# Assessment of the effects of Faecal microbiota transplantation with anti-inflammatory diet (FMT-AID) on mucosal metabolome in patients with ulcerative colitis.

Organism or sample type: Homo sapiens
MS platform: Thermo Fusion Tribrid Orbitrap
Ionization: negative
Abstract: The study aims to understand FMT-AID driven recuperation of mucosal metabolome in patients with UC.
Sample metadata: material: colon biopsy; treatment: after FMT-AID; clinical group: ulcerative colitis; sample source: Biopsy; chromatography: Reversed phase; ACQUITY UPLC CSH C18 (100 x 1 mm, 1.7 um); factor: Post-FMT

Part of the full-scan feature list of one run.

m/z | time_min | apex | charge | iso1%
275.907 | 4.22 | 1.3e4 | - | -
137.899 | 4.22 | 1.3e4 | - | -
262.912 | 4.22 | 1.3e4 | - | -
445.018 | 4.22 | 1.2e4 | - | -
205.933 | 4.22 | 1.2e4 | - | -
232.915 | 4.22 | 1.2e4 | - | -
294.954 | 4.22 | 1.2e4 | - | -
206.968 | 4.22 | 1.2e4 | - | -
439.889 | 4.22 | 1.1e4 | - | -
400.004 | 4.22 | 1.1e4 | - | -
327.860 | 4.22 | 1.1e4 | - | -
315.084 | 4.24 | 1.1e5 | - | -
331.163 | 4.24 | 7.1e4 | - | -
231.045 | 4.24 | 6.4e4 | - | -
259.817 | 4.24 | 3.6e4 | - | -
320.074 | 4.24 | 3.5e4 | - | -
137.036 | 4.24 | 3.0e4 | - | -
182.897 | 4.24 | 1.3e4 | - | -
160.842 | 4.27 | 1.6e5 | - | -
162.839 | 4.27 | 1.5e5 | - | -
183.848 | 4.27 | 6.2e4 | - | -
164.836 | 4.27 | 4.7e4 | - | -
185.845 | 4.27 | 4.0e4 | - | -
170.871 | 4.27 | 2.6e4 | - | -
187.861 | 4.27 | 2.4e4 | - | -
157.872 | 4.27 | 2.1e4 | - | -
306.058 | 4.27 | 1.7e4 | - | -
193.035 | 4.27 | 1.3e4 | - | -
255.045 | 4.30 | 6.6e4 | - | -
433.124 | 4.33 | 4.5e4 | - | -
401.113 | 4.33 | 1.7e4 | - | -
116.072 | 4.33 | 1.6e4 | - | -
486.222 | 4.36 | 1.3e5 | - | -
159.939 | 4.36 | 1.1e5 | - | -
616.092 | 4.36 | 1.0e5 | - | -
181.037 | 4.36 | 8.2e4 | - | -
115.040 | 4.36 | 5.9e4 | - | -
279.099 | 4.36 | 5.2e4 | - | -
493.243 | 4.36 | 2.0e4 | - | -
354.106 | 4.36 | 1.9e4 | - | -
